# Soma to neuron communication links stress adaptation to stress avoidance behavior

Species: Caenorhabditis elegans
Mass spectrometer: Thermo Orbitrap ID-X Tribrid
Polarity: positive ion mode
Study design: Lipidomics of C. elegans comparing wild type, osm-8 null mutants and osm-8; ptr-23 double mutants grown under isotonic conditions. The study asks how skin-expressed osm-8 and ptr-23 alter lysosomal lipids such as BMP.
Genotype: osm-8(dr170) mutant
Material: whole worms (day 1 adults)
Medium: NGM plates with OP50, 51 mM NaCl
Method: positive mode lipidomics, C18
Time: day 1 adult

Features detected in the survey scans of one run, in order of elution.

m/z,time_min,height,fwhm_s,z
730.4653,3.87,6.6e5,8,1
407.2554,3.87,6.0e5,8,-
692.4493,3.87,4.2e5,9,-
704.4496,3.87,3.7e5,21,1
470.3240,3.87,3.3e5,6,-
519.8272,3.87,3.2e5,6,-
354.3367,3.87,2.9e5,9,-
626.0534,3.87,2.5e5,12,3
858.5500,3.87,2.2e5,38,-
356.3523,3.87,2.1e5,14,-
370.2542,3.87,1.9e5,9,-
788.5072,3.87,1.9e5,32,-
339.3257,3.87,1.3e5,34,-
496.4355,3.87,1.1e5,18,-
796.9873,3.89,4.4e5,8,2
838.5230,3.89,4.3e5,11,1
938.5766,3.89,4.0e5,12,2
577.3609,3.89,3.2e5,6,-
299.2580,3.89,2.8e5,9,-
628.4994,3.89,2.1e5,40,-
694.4289,3.89,1.8e5,12,-
592.7148,3.89,1.5e5,17,-
940.0806,3.89,1.4e5,6,-
890.5738,3.89,1.1e5,9,-
460.2693,3.89,1.0e5,161,-
1069.6818,3.92,6.2e5,8,1
535.3442,3.92,4.9e5,8,2
888.5642,3.92,3.3e5,27,2
664.4559,3.92,2.4e5,5,-
570.0057,3.92,1.8e5,14,-
522.3175,3.92,1.7e5,9,-
454.3889,3.92,1.5e5,52,-
794.4971,3.92,1.4e5,27,-
827.5267,3.92,1.4e5,37,-
649.0972,3.92,1.3e5,15,-
818.5544,3.92,1.2e5,15,-
470.4203,3.92,1.0e5,15,-
854.0030,3.94,5.0e5,12,2
803.9953,3.94,3.4e5,11,2
540.4470,3.94,3.2e5,43,1
